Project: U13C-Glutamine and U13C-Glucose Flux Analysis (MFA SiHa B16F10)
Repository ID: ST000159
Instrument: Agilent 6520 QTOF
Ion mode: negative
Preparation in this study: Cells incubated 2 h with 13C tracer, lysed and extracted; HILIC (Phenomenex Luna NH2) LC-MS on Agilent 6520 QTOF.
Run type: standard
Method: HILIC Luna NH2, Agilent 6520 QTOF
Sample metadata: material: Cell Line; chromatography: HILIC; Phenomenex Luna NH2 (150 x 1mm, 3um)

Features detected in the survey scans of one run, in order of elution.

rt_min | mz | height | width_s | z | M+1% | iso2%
24.00 | 260.924 | 1.1e3 | 15 | - | - | -
24.01 | 256.968 | 1.5e3 | 14 | - | - | -
24.01 | 450.932 | 1.4e3 | 14 | - | - | -
24.01 | 408.888 | 1.3e3 | 29 | 1 | 32 | -
24.01 | 580.817 | 1.3e3 | 55 | - | - | -
24.01 | 538.811 | 1.0e3 | 47 | - | - | -
24.01 | 317.902 | 9.8e2 | 8 | - | - | -
24.05 | 257.932 | 1.8e3 | 17 | - | - | -
24.05 | 263.106 | 1.4e3 | 9 | - | - | -
24.05 | 296.888 | 1.1e3 | 9 | - | - | -
24.06 | 596.792 | 2.1e3 | 75 | - | - | -
24.06 | 339.897 | 1.5e3 | 8 | - | - | -
24.08 | 520.849 | 1.1e3 | 17 | - | - | -
24.08 | 286.915 | 9.7e2 | 7 | - | - | -
24.10 | 259.928 | 1.3e3 | 10 | - | - | -
24.10 | 175.961 | 1.1e3 | 31 | - | - | -
24.10 | 400.868 | 1.0e3 | 34 | - | - | -
24.10 | 261.134 | 1.0e3 | 18 | - | - | -
24.11 | 438.970 | 1.1e3 | 14 | - | - | -
24.11 | 709.776 | 1.1e3 | 68 | - | - | -
24.13 | 256.965 | 1.5e3 | 9 | - | - | -
24.13 | 277.122 | 1.2e3 | 12 | - | - | -
24.15 | 374.865 | 1.4e3 | 16 | - | - | -
24.16 | 334.151 | 1.6e3 | 28 | - | - | -
24.16 | 146.034 | 1.4e3 | 44 | - | - | -
24.16 | 277.127 | 1.4e3 | 17 | - | - | -
24.18 | 357.000 | 2.0e3 | 17 | - | - | -
24.20 | 673.756 | 1.1e3 | 78 | - | - | -
24.20 | 168.969 | 9.7e2 | 21 | - | - | -
24.21 | 516.801 | 1.3e3 | 9 | - | - | -
24.21 | 271.094 | 1.3e3 | 13 | - | - | -
24.21 | 254.913 | 1.3e3 | 90 | - | - | -
24.21 | 348.920 | 1.2e3 | 55 | - | - | -
24.21 | 655.789 | 1.1e3 | 18 | - | - | -
24.21 | 332.005 | 1.1e3 | 50 | - | - | -
24.23 | 399.867 | 2.0e3 | 61 | - | - | -
24.23 | 194.939 | 1.8e3 | 9 | - | - | -
24.23 | 475.308 | 1.1e3 | 21 | - | - | -
24.25 | 291.107 | 1.4e3 | 33 | - | - | -
24.25 | 340.985 | 1.1e3 | 21 | - | - | -
24.25 | 360.940 | 1.1e3 | 17 | - | - | -
24.26 | 257.930 | 1.8e3 | 6 | - | - | -
24.26 | 551.797 | 1.8e3 | 20 | - | - | -
24.26 | 537.813 | 1.4e3 | 9 | - | - | -
24.28 | 146.031 | 1.2e3 | 12 | - | - | -
24.31 | 630.790 | 2.1e3 | 18 | 1 | 58 | -
24.31 | 611.792 | 1.1e3 | 71 | - | - | -
24.31 | 313.905 | 1.1e3 | 10 | - | - | -
24.31 | 175.962 | 9.8e2 | 11 | - | - | -
24.33 | 196.999 | 2.5e3 | 48 | - | - | -
24.33 | 270.946 | 1.7e3 | 17 | - | - | -
24.33 | 318.154 | 1.4e3 | 30 | - | - | -
24.33 | 277.126 | 1.0e3 | 12 | - | - | -
24.35 | 734.768 | 1.4e3 | 94 | - | - | -
24.35 | 374.859 | 1.3e3 | 46 | - | - | -
24.35 | 413.053 | 1.0e3 | 56 | - | - | -
24.36 | 295.893 | 2.0e3 | 98 | - | - | -
24.36 | 256.967 | 1.6e3 | 11 | - | - | -
24.40 | 450.938 | 1.4e3 | 36 | - | - | -
24.40 | 168.970 | 1.0e3 | 13 | - | - | -
24.41 | 174.065 | 2.3e3 | 6 | - | - | -
24.41 | 357.003 | 1.9e3 | 8 | - | - | -
24.41 | 314.888 | 1.5e3 | 48 | - | - | -
24.41 | 296.893 | 1.2e3 | 21 | - | - | -
24.41 | 286.915 | 1.1e3 | 37 | - | - | -
24.41 | 209.072 | 1.0e3 | 21 | - | - | -
24.41 | 277.122 | 9.6e2 | 12 | - | - | -
24.43 | 138.941 | 1.5e3 | 9 | - | - | -
24.43 | 263.104 | 1.3e3 | 7 | - | - | -
24.43 | 593.782 | 1.2e3 | 145 | - | - | -
24.43 | 391.968 | 1.2e3 | 65 | - | - | -
24.45 | 194.943 | 2.1e3 | 9 | - | - | -
24.45 | 516.808 | 1.2e3 | 10 | - | - | -
24.46 | 202.059 | 1.0e3 | 14 | - | - | -
24.48 | 276.882 | 2.0e3 | 31 | - | - | -
24.48 | 408.884 | 1.4e3 | 7 | - | - | -
24.50 | 537.810 | 1.9e3 | 130 | - | - | -
24.50 | 372.955 | 1.6e3 | 17 | - | - | -
24.50 | 439.880 | 1.2e3 | 28 | - | - | -
24.51 | 373.870 | 1.5e3 | 67 | - | - | -
24.51 | 296.889 | 1.0e3 | 6 | - | - | -
24.51 | 296.084 | 1.0e3 | 30 | - | - | -
24.53 | 334.148 | 1.6e3 | 51 | - | - | -
24.53 | 138.936 | 1.6e3 | 4 | - | - | -
24.53 | 291.101 | 1.3e3 | 6 | - | - | -
24.53 | 340.981 | 1.1e3 | 10 | - | - | -
24.53 | 629.764 | 1.1e3 | 24 | - | - | -
24.53 | 726.786 | 1.0e3 | 138 | - | - | -
24.53 | 377.186 | 9.7e2 | 4 | - | - | -
24.53 | 657.793 | 9.6e2 | 89 | - | - | -
24.55 | 1001.920 | 2.4e3 | 8 | - | - | -
24.55 | 516.798 | 1.5e3 | 5 | - | - | -
24.55 | 168.964 | 1.1e3 | 7 | - | - | -
24.55 | 314.985 | 9.8e2 | 41 | - | - | -
24.56 | 983.000 | 2.5e3 | 5 | - | - | -
24.56 | 705.993 | 2.1e3 | 7 | - | - | -
24.56 | 691.978 | 1.6e3 | 5 | - | - | -
24.58 | 613.789 | 1.8e3 | 300 | - | - | -
24.60 | 191.026 | 1.4e3 | 14 | - | - | -
24.61 | 146.032 | 1.3e3 | 28 | - | - | -
24.61 | 255.021 | 1.0e3 | 5 | - | - | -
24.63 | 416.273 | 9.8e2 | 37 | - | - | -
24.65 | 256.964 | 1.9e3 | 28 | - | - | -
24.65 | 339.903 | 1.6e3 | 22 | - | - | -
24.65 | 330.909 | 1.6e3 | 102 | - | - | -
24.65 | 400.863 | 9.7e2 | 7 | - | - | -
24.66 | 197.000 | 2.4e3 | 9 | - | - | -
24.66 | 252.928 | 1.3e3 | 23 | - | - | -
24.68 | 193.061 | 2.1e3 | 14 | - | - | -
24.68 | 314.887 | 1.7e3 | 10 | - | - | -
24.68 | 192.074 | 1.5e3 | 13 | - | - | -
24.68 | 260.924 | 1.1e3 | 52 | - | - | -
24.68 | 459.834 | 9.9e2 | 10 | - | - | -
24.70 | 399.865 | 1.9e3 | 16 | - | - | -
24.70 | 175.959 | 1.0e3 | 15 | - | - | -
24.71 | 655.786 | 1.1e3 | 57 | - | - | -
24.71 | 377.188 | 1.0e3 | 17 | - | - | -
24.71 | 804.770 | 9.7e2 | 24 | - | - | -
24.73 | 257.932 | 1.7e3 | 13 | - | - | -
24.73 | 291.108 | 1.3e3 | 13 | - | - | -
24.75 | 654.747 | 1.2e3 | 78 | - | - | -
24.75 | 277.124 | 1.0e3 | 13 | - | - | -
24.76 | 177.046 | 2.3e3 | 17 | - | - | -
24.76 | 339.900 | 1.7e3 | 38 | - | - | -
24.76 | 517.852 | 1.6e3 | 100 | - | - | -
24.76 | 450.934 | 1.4e3 | 17 | - | - | -
24.76 | 270.942 | 1.3e3 | 5 | - | - | -
24.76 | 611.793 | 1.0e3 | 103 | - | - | -
24.78 | 519.855 | 1.3e3 | 28 | - | - | -
24.78 | 580.818 | 1.2e3 | 94 | - | - | -
24.78 | 632.794 | 1.0e3 | 57 | - | - | -
24.78 | 175.167 | 1.0e3 | 96 | - | - | -
24.78 | 340.986 | 1.0e3 | 15 | - | - | -
24.78 | 494.941 | 1.0e3 | 70 | 1 | 39 | -
24.80 | 630.787 | 2.2e3 | 123 | - | - | -
24.80 | 348.921 | 1.3e3 | 71 | - | - | -
24.80 | 390.871 | 1.0e3 | 12 | - | - | -
24.81 | 196.998 | 2.1e3 | 17 | - | - | -
24.81 | 690.763 | 1.5e3 | 266 | 1 | 56 | -
24.81 | 674.766 | 1.0e3 | 79 | - | - | -
24.81 | 493.803 | 9.9e2 | 12 | - | - | -
24.83 | 252.932 | 1.1e3 | 10 | - | - | -
24.85 | 596.788 | 2.1e3 | 107 | - | - | -
24.85 | 786.752 | 1.0e3 | 102 | - | - | -
24.86 | 138.941 | 1.7e3 | 25 | - | - | -
24.86 | 468.854 | 9.9e2 | 91 | - | - | -
24.88 | 313.994 | 1.4e3 | 11 | - | - | -
24.90 | 553.824 | 2.5e3 | 8 | - | - | -
24.90 | 263.109 | 1.2e3 | 8 | - | - | -
24.90 | 459.834 | 1.0e3 | 108 | 1 | 41 | -
24.91 | 553.820 | 2.4e3 | 163 | - | - | -
24.91 | 516.804 | 1.5e3 | 99 | - | - | -
24.91 | 404.985 | 1.4e3 | 34 | - | - | -
24.91 | 629.754 | 1.2e3 | 7 | - | - | -
24.93 | 296.891 | 1.3e3 | 39 | - | - | -
24.95 | 434.980 | 1.6e3 | 10 | - | - | -
24.95 | 270.945 | 1.5e3 | 7 | - | - | -
24.95 | 631.794 | 1.0e3 | 12 | - | - | -
24.95 | 422.994 | 9.7e2 | 33 | - | - | -
24.96 | 554.820 | 2.1e3 | 243 | - | - | -
24.96 | 271.099 | 1.4e3 | 17 | - | - | -
24.96 | 291.106 | 1.3e3 | 14 | - | - | -
24.96 | 286.921 | 1.1e3 | 20 | - | - | -
24.98 | 408.885 | 1.6e3 | 46 | - | - | -
25.00 | 265.008 | 2.1e3 | 166 | - | - | -
25.00 | 880.025 | 1.2e3 | 24 | - | - | -
25.01 | 316.935 | 1.1e3 | 8 | - | - | -
25.03 | 208.078 | 2.4e3 | 7 | - | - | -
25.03 | 275.888 | 2.3e3 | 13 | - | - | -
25.03 | 357.003 | 1.7e3 | 11 | - | - | -
25.03 | 438.969 | 1.1e3 | 44 | - | - | -
25.05 | 277.125 | 1.4e3 | 51 | - | - | -
25.05 | 593.782 | 1.4e3 | 122 | - | - | -
25.05 | 314.892 | 1.3e3 | 13 | - | - | -
25.06 | 256.969 | 1.5e3 | 7 | - | - | -
25.08 | 295.894 | 2.1e3 | 109 | - | - | -
25.08 | 313.991 | 1.5e3 | 35 | - | - | -
25.08 | 260.925 | 1.2e3 | 8 | - | - | -
25.08 | 191.026 | 1.2e3 | 17 | - | - | -
25.08 | 439.881 | 1.0e3 | 31 | - | - | -
25.08 | 358.006 | 9.9e2 | 70 | - | - | -
25.10 | 191.024 | 1.2e3 | 18 | - | - | -
25.13 | 433.836 | 1.1e3 | 51 | - | - | -
25.15 | 437.976 | 1.3e3 | 185 | - | - | -
25.15 | 314.886 | 1.3e3 | 10 | - | - | -
25.18 | 313.904 | 1.4e3 | 42 | - | - | -
25.18 | 629.763 | 1.2e3 | 36 | - | - | -
25.20 | 404.985 | 1.6e3 | 58 | - | - | -
25.20 | 353.132 | 1.1e3 | 11 | - | - | -
25.21 | 519.853 | 1.1e3 | 87 | - | - | -
25.21 | 340.985 | 1.0e3 | 35 | - | - | -
25.23 | 614.788 | 1.5e3 | 137 | - | - | -
25.23 | 209.073 | 1.1e3 | 76 | - | - | -
25.25 | 177.043 | 2.5e3 | 48 | - | - | -
25.25 | 197.000 | 2.3e3 | 33 | 1 | 19 | -
25.25 | 804.763 | 9.7e2 | 130 | - | - | -
25.26 | 356.998 | 2.1e3 | 76 | - | - | -
25.26 | 318.153 | 1.4e3 | 89 | - | - | -
25.26 | 202.058 | 1.1e3 | 48 | - | - | -
25.26 | 332.892 | 1.1e3 | 20 | - | - | -
